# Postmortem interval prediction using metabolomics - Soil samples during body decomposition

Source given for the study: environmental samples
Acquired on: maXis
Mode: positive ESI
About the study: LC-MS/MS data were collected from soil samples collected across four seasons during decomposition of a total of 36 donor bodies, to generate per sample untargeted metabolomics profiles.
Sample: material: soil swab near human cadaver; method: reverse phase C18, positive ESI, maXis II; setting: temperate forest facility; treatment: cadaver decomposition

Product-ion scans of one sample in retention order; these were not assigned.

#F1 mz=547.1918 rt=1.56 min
peak_list = [(233.0333,5),(233.0769,22),(337.0579,11),(337.1024,100),(338.1123,14)]

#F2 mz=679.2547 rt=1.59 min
peak_list = [(163.0833,4),(337.1022,80),(338.1089,24),(365.0485,5),(365.1343,100),(366.1390,13),(367.1334,5)]

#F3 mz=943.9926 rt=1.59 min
peak_list = [(337.0891,6),(343.0824,5),(348.0795,5),(384.0913,12),(398.1101,5),(411.0959,11),(412.9180,9),(445.0842,5),(458.0811,9),(481.0790,5),(507.5011,8),(517.0018,8),(525.1353,5),(535.0350,5),(573.8422,5),(593.2277,8),(609.1222,6),(677.9899,5),(769.9731,6),(788.9916,5),(940.9979,6),(943.9895,100)]

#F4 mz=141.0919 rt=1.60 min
peak_list = [(97.0605,100),(99.9544,39),(113.1009,99),(113.9678,28),(114.1018,29),(131.9557,28)]

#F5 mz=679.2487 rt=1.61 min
peak_list = [(337.1035,54),(338.1035,7),(365.1348,100),(366.1399,20)]

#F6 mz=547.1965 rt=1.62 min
peak_list = [(233.0768,17),(337.0485,7),(337.1037,100),(338.1139,12)]

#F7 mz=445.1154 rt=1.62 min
peak_list = [(132.1000,13),(175.0130,16),(177.0237,8),(189.0025,9),(215.0589,13),(233.0805,27),(234.0790,8),(237.0214,3),(247.0251,12),(253.1176,12),(265.0097,10),(267.0434,11),(277.0335,14),(299.0958,11),(315.0251,12),(333.9789,14),(335.0551,7),(337.1242,16),(406.9705,8),(445.1096,100)]

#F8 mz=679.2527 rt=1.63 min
peak_list = [(337.1031,59),(338.1056,14),(365.0038,4),(365.1365,100),(366.0531,4),(366.1392,30),(367.1236,5),(367.1467,5)]

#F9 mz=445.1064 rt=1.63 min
peak_list = [(105.0354,16),(163.0242,19),(228.0983,17),(233.0784,33),(233.2907,5),(234.0510,11),(243.0083,20),(287.0574,16),(303.0369,12),(314.1180,5),(316.9708,6),(395.1159,8),(443.0780,19),(443.3332,11),(445.1004,100)]

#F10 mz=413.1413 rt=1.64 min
peak_list = [(169.0814,11),(215.0731,8),(223.0610,14),(225.1125,10),(227.1244,15),(251.1461,3),(253.1139,9),(281.0130,7),(291.0642,19),(339.2236,15),(413.1412,100)]

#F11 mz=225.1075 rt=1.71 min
peak_list = [(109.0976,21),(191.1826,29),(197.0428,10),(207.0618,21),(225.1060,100)]

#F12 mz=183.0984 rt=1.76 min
peak_list = [(125.0535,11),(131.9765,12),(159.9294,11),(159.9597,22),(164.0718,9),(165.0690,9),(167.0952,11),(183.1011,100)]

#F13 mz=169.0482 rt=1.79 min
peak_list = [(126.0211,30),(141.0536,15),(151.0712,17),(169.0468,100)]

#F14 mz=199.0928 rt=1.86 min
peak_list = [(95.0499,6),(107.0358,9),(165.0956,6),(167.0379,9),(181.0925,20),(183.1065,15),(199.0936,100)]

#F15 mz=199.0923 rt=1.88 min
peak_list = [(91.0585,7),(95.0742,7),(97.1012,8),(99.0477,6),(105.0303,10),(154.1657,8),(168.0461,8),(171.0692,7),(181.0737,17),(181.0928,26),(183.0812,5),(183.1028,15),(199.0905,100)]

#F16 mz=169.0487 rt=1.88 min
peak_list = [(107.0668,10),(123.9664,3),(125.0602,9),(127.0830,9),(141.0586,18),(151.0623,6),(169.0517,100)]

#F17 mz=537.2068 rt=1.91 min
peak_list = [(223.0923,4),(225.1076,10),(337.0372,6),(337.1053,100),(338.1118,29)]

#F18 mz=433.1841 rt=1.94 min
peak_list = [(118.0863,5),(139.9841,7),(165.0634,5),(223.0956,14),(225.1061,6),(233.0352,6),(233.0747,100),(234.0834,23),(261.1153,4),(265.1794,6),(271.1041,7),(291.0977,6),(304.0912,8),(310.0192,5),(385.0311,4)]

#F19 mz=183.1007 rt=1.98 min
peak_list = [(97.0706,18),(99.0464,14),(113.0870,13),(123.0710,9),(123.0857,14),(125.0656,18),(127.0735,18),(131.9653,15),(137.0971,20),(138.0959,22),(141.9590,17),(165.0436,10),(165.0852,80),(166.0932,27),(183.0986,100)]

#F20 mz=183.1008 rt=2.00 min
peak_list = [(93.0696,7),(97.0663,9),(113.0504,5),(125.0587,23),(137.0878,4),(159.9523,7),(159.9725,6),(165.0889,32),(166.0951,5),(167.0668,8),(167.1063,11),(168.0444,6),(183.0979,100)]

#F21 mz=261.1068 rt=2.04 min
peak_list = [(177.0139,7),(178.1062,7),(179.0069,9),(181.0556,6),(233.0459,4),(245.0433,10),(245.0886,7),(245.1397,7),(257.0562,5),(259.1709,5),(261.1060,100)]

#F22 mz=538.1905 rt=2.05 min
peak_list = [(153.0571,6),(159.0800,6),(201.0479,5),(221.0766,6),(225.1073,8),(226.0815,7),(226.1486,6),(254.1552,6),(261.0987,8),(297.1022,6),(303.0821,25),(304.0947,6),(337.0489,18),(337.1028,100),(338.0974,18),(339.1006,8),(365.1256,9),(369.1041,6),(371.1056,5),(381.1530,5),(435.0980,8),(435.1335,13)]

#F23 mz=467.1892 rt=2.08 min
peak_list = [(141.0257,7),(167.0732,8),(169.0574,11),(233.0763,23),(241.0796,9),(249.0564,9),(255.1075,8),(265.1138,6),(266.0974,8),(267.1220,7),(298.9560,14),(300.0701,9),(311.2621,7),(317.0630,10),(318.0784,12),(336.1541,7),(337.0883,9),(353.0768,9),(419.2261,10),(422.0883,6),(449.5291,7),(467.1872,100)]

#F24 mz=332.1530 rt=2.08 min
peak_list = [(93.0768,9),(105.0346,19),(137.0517,9),(138.0576,7),(138.9928,8),(148.9809,6),(149.0296,12),(149.0606,100),(150.0510,6),(160.9886,5),(167.0681,22),(171.0494,6),(188.9945,7),(210.9944,7),(228.0588,7),(238.0920,9),(287.0493,5),(294.1559,5),(296.0174,7),(312.1911,4),(315.1264,9),(330.1114,5)]

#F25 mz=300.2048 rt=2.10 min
peak_list = [(89.0552,47),(115.0364,17),(133.0878,83),(151.0440,25),(177.0945,17),(178.9794,10),(181.1644,20),(223.2307,15),(229.0262,20),(230.0743,6),(239.2434,16),(255.2318,20),(258.9842,24),(265.1275,29),(271.0786,18),(272.1052,20),(279.0344,16),(283.1788,100),(284.1939,18),(289.0422,12),(300.2025,21)]

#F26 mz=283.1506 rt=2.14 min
peak_list = [(127.1497,9),(139.1051,10),(142.1281,11),(153.1421,14),(157.0820,14),(171.1336,14),(174.0931,14),(182.1273,9),(183.1342,10),(185.1473,12),(195.1652,14),(199.0418,10),(205.2038,12),(211.0970,15),(215.0242,17),(224.0523,11),(245.2265,10),(247.2504,9),(263.8799,12),(265.1809,10),(265.2564,47),(283.1492,100)]

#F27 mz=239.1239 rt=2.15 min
peak_list = [(95.0316,20),(95.0861,11),(105.0268,19),(117.0972,11),(125.0207,12),(141.0726,12),(159.9907,9),(163.0707,82),(165.0839,12),(185.0786,7),(216.9007,14),(221.1048,20),(223.0948,14),(223.1304,5),(235.0373,11),(239.1254,100)]

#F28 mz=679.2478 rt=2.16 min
peak_list = [(337.1031,65),(338.1062,8),(365.0543,5),(365.1328,100),(366.1398,27),(367.1427,5)]

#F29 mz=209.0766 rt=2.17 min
peak_list = [(105.0337,14),(121.0564,9),(149.0180,7),(149.0307,5),(149.0627,23),(177.0507,6),(192.0989,6),(197.0487,3),(198.1457,2),(198.7614,3),(199.0908,6),(209.0790,100)]

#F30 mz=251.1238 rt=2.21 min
peak_list = [(104.0933,5),(141.0450,3),(157.0622,4),(159.1138,3),(171.1014,3),(185.0753,4),(197.1177,3),(204.0093,1),(209.0825,3),(233.1105,3),(233.2282,6),(251.1242,100)]

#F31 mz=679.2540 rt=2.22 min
peak_list = [(167.0644,5),(337.1013,49),(338.1175,8),(365.1342,100),(366.1382,26)]

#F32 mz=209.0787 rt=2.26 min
peak_list = [(105.0387,10),(109.0945,10),(133.0348,7),(147.0438,7),(149.0543,28),(166.0616,8),(178.0500,5),(179.0716,7),(182.0927,5),(190.1202,16),(193.9977,7),(194.0571,24),(194.1221,2),(199.0420,4),(209.0780,100)]

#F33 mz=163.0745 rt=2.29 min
peak_list = [(105.0167,18),(105.0345,17),(106.0413,25),(131.0450,13),(163.0714,100)]

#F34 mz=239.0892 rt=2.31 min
peak_list = [(95.0852,15),(105.0303,16),(117.0805,17),(123.0834,21),(123.1134,16),(127.0766,21),(163.0764,100),(165.0966,12),(175.0625,8),(175.1302,18),(179.0637,21),(181.0832,23),(192.0932,20),(195.1078,13),(203.0395,9),(205.0796,17),(206.0446,17),(212.0931,36),(223.1926,12)]

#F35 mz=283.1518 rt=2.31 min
peak_list = [(85.1034,14),(96.0923,18),(139.0383,18),(141.0395,17),(160.9908,13),(163.1493,13),(171.1365,13),(177.0524,18),(185.1568,13),(194.1609,18),(205.1230,19),(210.1915,13),(217.2191,13),(225.0705,16),(247.2492,13),(263.1151,13),(264.2520,17),(265.1425,15),(267.1605,14),(281.1105,24),(281.1369,17),(283.1504,100)]

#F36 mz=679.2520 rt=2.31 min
peak_list = [(337.1022,51),(338.1037,12),(365.1354,100),(366.1404,23)]

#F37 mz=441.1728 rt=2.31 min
peak_list = [(127.0802,19),(197.0963,21),(199.0908,19),(201.0217,23),(207.0569,21),(223.0901,31),(225.1199,19),(233.0279,19),(233.0500,31),(269.0811,19),(273.0855,17),(291.0807,26),(313.0638,22),(323.2756,17),(341.0867,20),(343.0889,19),(345.0827,24),(348.0991,18),(404.1136,20),(407.1300,24),(439.0774,19),(441.1700,100)]

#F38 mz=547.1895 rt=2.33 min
peak_list = [(174.0007,4),(233.0801,23),(251.1186,5),(337.0313,5),(337.1016,100),(338.0562,5),(338.1029,12),(339.0673,4),(365.1246,4),(371.1421,4),(408.0117,5)]

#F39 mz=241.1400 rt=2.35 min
peak_list = [(105.0360,5),(111.0728,8),(123.0863,5),(126.0561,8),(141.0832,6),(143.1080,6),(161.1078,2),(163.0711,4),(177.0963,6),(183.0938,6),(187.0759,7),(191.0504,5),(197.0962,7),(207.1012,4),(207.1357,7),(214.0510,6),(223.0632,4),(223.1383,6),(223.1739,11),(225.1593,6),(241.1389,100)]

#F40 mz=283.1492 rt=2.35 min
peak_list = [(83.0875,11),(85.1073,19),(97.0828,13),(115.0735,10),(125.0691,10),(143.0678,10),(143.1406,13),(162.9992,12),(171.1461,12),(180.0264,15),(193.0723,11),(195.1691,11),(196.9803,14),(245.2308,11),(246.1372,11),(247.1359,17),(247.1595,12),(247.2329,16),(265.1532,19),(281.0916,11),(281.1287,10),(283.1464,100)]

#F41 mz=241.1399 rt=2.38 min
peak_list = [(95.0897,4),(99.0476,8),(113.1013,9),(120.1510,9),(123.0749,8),(125.0951,6),(135.1162,5),(139.0446,7),(155.0526,4),(161.0479,4),(164.0659,7),(195.0536,7),(203.0440,5),(205.1397,6),(205.1635,6),(207.0403,8),(207.1288,6),(222.1060,6),(223.1220,5),(225.1537,5),(233.0557,6),(241.1388,100)]

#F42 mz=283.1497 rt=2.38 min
peak_list = [(111.1200,6),(113.1255,5),(117.0626,8),(135.1155,4),(139.0956,5),(143.1028,6),(153.0924,4),(181.0484,4),(185.0811,5),(197.1531,5),(198.9854,5),(218.1217,5),(247.1245,5),(249.2411,4),(259.0192,13),(261.0403,6),(265.1328,19),(265.2560,11),(267.1400,5),(277.0264,5),(281.1409,12),(283.1497,100)]

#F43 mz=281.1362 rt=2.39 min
peak_list = [(95.0891,8),(97.0467,9),(124.0841,9),(149.1371,8),(156.9707,9),(171.1382,7),(175.1533,7),(205.1106,7),(206.0370,15),(221.0831,8),(228.9663,8),(238.9876,7),(245.1397,7),(247.2416,8),(259.0299,9),(263.1235,9),(265.0806,7),(265.1404,17),(265.2336,10),(279.0998,7),(279.1394,8),(281.1324,100)]

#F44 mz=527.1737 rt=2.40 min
peak_list = [(138.0058,5),(157.0741,5),(209.0980,6),(212.0923,5),(221.0628,4),(227.0448,6),(231.0570,5),(253.1150,5),(267.1151,8),(269.1502,5),(281.1359,8),(283.1129,5),(283.1473,9),(330.0917,5),(337.1052,26),(338.0623,6),(338.1086,31),(339.1220,8),(465.1718,6),(467.1471,5),(524.7631,5),(527.1760,100)]

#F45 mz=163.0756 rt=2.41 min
peak_list = [(105.0222,100)]

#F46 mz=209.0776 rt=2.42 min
peak_list = [(105.0355,10),(149.0575,7),(177.0583,6),(181.0784,6),(191.1433,8),(199.0215,5),(209.0783,100)]

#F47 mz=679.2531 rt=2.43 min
peak_list = [(337.1044,51),(338.1145,6),(365.1353,100),(366.1375,19)]

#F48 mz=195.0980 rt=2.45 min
peak_list = [(91.0569,16),(95.0564,26),(116.0046,11),(125.0659,21),(135.0281,20),(136.0830,11),(137.1072,15),(148.0496,4),(149.0973,14),(151.0413,17),(159.1045,12),(166.0931,23),(170.9600,20),(177.1245,10),(179.0045,17),(195.1010,100)]

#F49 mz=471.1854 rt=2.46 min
peak_list = [(138.0695,8),(149.0638,10),(182.0457,8),(188.0027,8),(195.0541,9),(233.0626,7),(234.0677,14),(235.0722,12),(259.0541,8),(261.1147,20),(267.1209,9),(273.0310,7),(281.1387,12),(311.1154,9),(337.0905,8),(373.1063,9),(427.2256,8),(435.1828,8),(463.1014,11),(469.2156,9),(469.2500,7),(471.1837,100)]

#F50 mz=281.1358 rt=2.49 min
peak_list = [(97.0934,5),(99.0824,5),(173.0915,4),(179.1676,4),(182.0872,5),(189.0706,4),(191.0980,5),(198.9998,4),(206.0346,5),(207.1650,6),(219.0919,4),(221.0413,7),(235.0515,4),(237.0708,4),(247.1329,7),(247.2496,7),(262.0719,6),(263.0836,11),(263.2341,7),(265.1434,19),(271.0815,5),(281.1348,100)]

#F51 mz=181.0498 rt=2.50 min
peak_list = [(107.0580,3),(130.9712,6),(135.1077,4),(177.9886,4),(181.0488,100)]

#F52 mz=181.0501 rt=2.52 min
peak_list = [(121.0993,100),(137.0902,67),(159.9688,83),(163.0593,63),(163.1077,89),(165.0768,75),(165.0887,70),(176.9801,57)]

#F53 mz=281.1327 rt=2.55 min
peak_list = [(97.0519,9),(111.1067,8),(111.1186,6),(125.1285,8),(127.0742,5),(133.1013,9),(135.0415,5),(142.0727,6),(204.0449,6),(207.0557,7),(218.1243,8),(245.2253,6),(255.0591,7),(262.1927,6),(263.1200,6),(263.1555,8),(264.2308,9),(265.1405,12),(265.2134,6),(265.2524,11),(279.1122,7),(281.1327,100)]

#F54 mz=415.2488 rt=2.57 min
peak_list = [(133.0856,25),(139.1035,18),(155.0350,28),(177.1148,58),(180.9785,23),(185.1193,18),(197.0052,26),(233.0791,16),(239.0114,14),(255.0597,15),(262.1871,17),(265.0529,16),(271.0620,16),(301.1386,22),(307.0935,17),(325.0314,18),(342.0748,18),(357.2346,24),(372.0895,14),(389.0891,15),(411.1347,19),(415.2470,100)]

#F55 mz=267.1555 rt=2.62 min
peak_list = [(95.0855,16),(105.0483,12),(107.0456,9),(109.0650,9),(156.1003,10),(157.0686,9),(159.0827,11),(170.0561,9),(176.0712,8),(177.1100,9),(187.1137,10),(197.1044,8),(215.0873,7),(231.1222,26),(233.1492,9),(245.0156,9),(249.0647,14),(249.1056,52),(250.1156,8),(251.1941,7),(265.1488,9),(267.1546,100)]

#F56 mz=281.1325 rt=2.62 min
peak_list = [(107.0795,5),(115.0699,5),(125.1017,6),(151.1454,5),(153.1232,6),(157.1091,5),(186.1492,6),(188.9893,7),(191.7828,5),(203.1670,6),(213.0250,7),(213.1686,6),(219.1481,7),(236.1368,6),(245.2174,6),(247.1374,10),(249.0490,7),(263.1231,12),(265.1417,17),(279.0932,10),(279.1270,6),(281.1357,100)]

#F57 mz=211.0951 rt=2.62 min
peak_list = [(83.0826,5),(93.0460,22),(105.0331,37),(106.0363,28),(107.0510,21),(149.0576,100),(149.1242,17),(150.0421,20),(151.0833,9),(152.0399,19),(153.0909,14),(167.0286,18),(167.0730,25),(173.0451,19),(175.0908,15),(175.1185,13),(179.0749,17),(181.0917,17),(192.1487,9),(193.0793,12),(194.1064,7),(195.0956,13)]

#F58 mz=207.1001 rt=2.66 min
peak_list = [(85.0677,7),(95.0865,10),(99.0833,12),(111.0425,16),(116.0023,10),(119.0883,12),(127.1001,14),(149.0723,11),(167.0684,11),(179.0710,6),(191.1052,9),(195.9905,8),(197.0080,9),(207.0980,100)]

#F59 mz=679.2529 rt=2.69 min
peak_list = [(337.1025,37),(338.1111,8),(365.0643,7),(365.1368,100),(366.1383,17),(367.1712,4)]

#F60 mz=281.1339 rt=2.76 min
peak_list = [(105.0161,3),(107.0836,4),(139.0193,3),(165.0847,8),(185.1476,4),(188.0745,3),(195.1797,4),(207.0606,3),(213.1853,4),(218.0549,3),(230.0216,4),(251.0975,5),(263.1328,3),(264.1388,3),(264.2171,4),(264.2464,4),(265.2226,5),(265.2528,6),(275.1109,4),(277.0901,4),(279.1351,4),(281.1342,100)]
